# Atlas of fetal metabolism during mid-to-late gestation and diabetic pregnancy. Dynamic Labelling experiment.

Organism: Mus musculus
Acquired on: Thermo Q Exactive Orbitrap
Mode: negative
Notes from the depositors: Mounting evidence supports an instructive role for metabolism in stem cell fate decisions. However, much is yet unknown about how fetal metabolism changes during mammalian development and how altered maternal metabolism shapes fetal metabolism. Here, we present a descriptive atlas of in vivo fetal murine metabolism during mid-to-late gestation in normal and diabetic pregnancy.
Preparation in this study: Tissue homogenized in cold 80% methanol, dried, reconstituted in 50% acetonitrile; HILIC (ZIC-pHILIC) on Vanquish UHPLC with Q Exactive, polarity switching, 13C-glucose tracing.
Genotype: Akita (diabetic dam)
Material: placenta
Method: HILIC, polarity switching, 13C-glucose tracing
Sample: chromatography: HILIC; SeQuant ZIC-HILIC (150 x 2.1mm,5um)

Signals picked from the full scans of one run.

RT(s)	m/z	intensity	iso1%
616	440.8583	1.2e4	-
616	330.8788	1.1e4	-
620	626.0487	1.8e5	20
620	610.0867	1.1e5	-
620	648.0305	8.8e4	-
620	607.0766	7.9e4	-
620	670.0125	4.7e4	-
620	220.5034	3.8e4	-
620	304.5400	3.7e4	-
620	303.0348	2.4e4	-
620	691.9939	2.1e4	-
620	310.9006	1.4e4	-
620	136.9348	9.0e3	-
620	422.8417	9.0e3	-
620	360.8676	8.6e3	-
620	166.0469	8.4e3	-
620	279.9054	7.9e3	-
620	380.8604	7.7e3	-
623	362.0490	7.6e4	-
623	463.9964	7.2e4	-
623	485.9789	3.8e4	-
623	507.9601	2.1e4	-
623	545.1693	1.1e4	-
623	358.8784	8.7e3	-
623	138.0543	7.5e3	-
626	402.9928	1.2e5	-
626	504.9408	7.8e4	-
626	290.9663	7.2e4	-
626	526.9223	4.3e4	-
626	210.9998	2.6e4	-
626	323.0269	2.5e4	-
626	548.9036	2.0e4	-
626	386.8452	9.8e3	-
626	139.0496	9.0e3	-
630	204.9118	1.2e5	-
630	146.0442	6.7e4	-
630	145.0602	5.7e4	-
630	138.9399	4.3e4	-
630	286.0589	3.6e4	-
630	126.0016	3.5e4	-
630	166.0600	1.9e4	-
630	308.9769	1.4e4	-
633	346.0540	1.0e5	-
633	546.0725	7.5e4	-
633	236.8689	2.0e4	-
633	161.8924	2.0e4	-
633	326.8499	1.8e4	-
633	155.0697	9.4e3	-
633	221.0805	9.3e3	-
637	191.0253	1.7e5	-
637	85.0279	1.6e5	11
637	372.9687	7.8e4	-
637	162.8918	5.2e4	-
637	154.9970	4.6e4	-
637	160.8909	4.0e4	-
637	228.9740	3.7e4	-
637	304.0595	3.6e4	-
637	159.8921	3.4e4	-
637	356.9201	3.3e4	-
637	156.8932	2.8e4	-
637	164.8937	2.5e4	-
637	621.0344	2.5e4	-
637	114.9347	2.3e4	-
637	158.8914	2.2e4	-
637	446.9100	2.1e4	-
637	206.9099	9.6e3	-
640	481.9748	1.5e5	-
640	147.0282	1.3e5	-
640	293.9957	1.0e5	-
640	340.9460	8.9e4	-
640	230.9849	8.7e4	-
640	274.9750	8.4e4	-
640	130.9970	6.6e4	-
640	332.9589	5.8e4	-
640	169.0101	5.7e4	-
640	217.0147	5.4e4	-
640	250.9561	4.6e4	-
640	354.9407	3.9e4	-
640	402.0088	3.8e4	-
640	150.9995	2.0e4	-
640	103.0385	1.3e4	-
640	338.0034	1.3e4	-
640	199.1324	1.3e4	-
640	127.0385	1.1e4	-
643	175.0232	9.6e4	-
643	157.0125	4.1e4	-
643	220.8858	2.8e4	-
643	386.0314	2.3e4	-
643	182.9298	1.2e4	-
643	208.0964	8.9e3	-
647	376.9428	2.6e4	-
647	241.0105	2.3e4	-
647	122.0343	1.9e4	-
647	72.9682	1.7e4	-
647	366.8423	1.2e4	-
650	341.9971	1.5e5	-
650	304.0772	1.2e5	-
650	740.1841	1.2e5	-
650	260.8911	8.8e4	-
650	259.0212	8.7e4	-
650	286.0668	7.7e4	-
650	168.9891	7.1e4	-
650	369.5881	6.9e4	-
650	238.9090	6.3e4	-
650	240.8694	5.9e4	-
650	238.8686	3.8e4	-
650	234.8708	3.6e4	-
650	237.8697	3.4e4	-
650	220.8983	2.9e4	-
650	354.8935	2.7e4	-
650	210.9301	2.6e4	-
650	382.9510	2.6e4	-
650	366.9890	2.5e4	-
650	363.9792	2.3e4	-
650	242.8715	2.3e4	-
650	239.8700	2.2e4	-
650	276.8650	1.9e4	-
650	480.9280	1.8e4	-
650	246.0560	1.5e4	-
650	171.9989	1.2e4	-
650	264.1593	1.0e4	-
650	176.9343	9.4e3	-
650	177.0766	7.3e3	-
654	134.8930	6.5e4	-
654	166.9734	5.7e4	-
654	208.9331	5.1e4	-
654	286.9326	4.0e4	-
654	286.9107	2.5e4	-
654	308.9145	2.5e4	-
654	615.0890	2.1e4	-
654	246.8966	1.4e4	-
654	288.9077	1.3e4	-
654	138.0544	7.6e3	-
657	330.8961	1.4e4	-
657	180.9245	1.1e4	-
661	330.8788	1.0e4	-
664	201.1342	1.3e5	9
664	368.9975	1.0e5	-
664	306.0750	3.8e4	-
664	136.8900	2.2e4	-
664	145.0126	1.1e4	-
664	116.0782	7.9e3	-
667	583.0992	2.8e4	-
667	818.2590	1.9e4	-
667	136.0388	7.0e3	-
671	484.0463	5.2e4	-
671	286.8892	1.2e4	-
671	456.8323	1.1e4	-
671	436.8421	1.1e4	-
671	116.9196	8.1e3	-
674	422.8414	1.1e4	-
678	432.9687	8.7e4	-
678	638.0276	3.7e4	-
678	161.0915	1.5e4	-
678	204.0321	1.2e4	-
678	300.9018	8.9e3	-
678	348.8809	8.8e3	-
681	402.9929	6.2e4	-
681	601.0061	5.8e4	-
681	189.1230	5.5e4	-
681	622.9877	3.9e4	-
681	585.0443	2.4e4	-
681	211.1048	1.5e4	-
681	343.0098	1.0e4	-
681	177.8936	8.5e3	-
684	192.9099	1.5e5	-
684	114.9325	1.3e5	-
684	196.9019	1.2e5	-
684	497.0630	1.2e5	-
684	273.8819	1.0e5	-
684	118.9253	6.3e4	-
684	176.8937	5.4e4	-
684	350.8588	5.3e4	32
684	99.9242	4.6e4	-
684	442.0150	4.6e4	-
684	543.9628	4.4e4	-
684	274.8795	3.9e4	-
684	565.9448	2.7e4	-
684	270.8872	2.4e4	-
684	178.9015	2.3e4	-
684	177.9015	2.2e4	-
684	244.8735	2.0e4	-
684	171.0733	1.9e4	-
684	138.9089	1.6e4	-
684	175.0232	1.6e4	-
684	293.8975	1.4e4	-
684	156.9194	1.4e4	-
684	899.2843	1.2e4	-
684	215.0635	9.7e3	-
684	135.0547	9.5e3	-
684	198.0767	8.9e3	-
684	108.0188	8.8e3	-
688	136.9413	3.6e4	-
688	237.9308	3.1e4	-
688	260.9278	2.5e4	-
688	145.0502	2.4e4	-
688	110.9383	1.4e4	-
688	131.0344	1.4e4	-
688	123.0184	9.4e3	-
688	305.2142	9.0e3	-
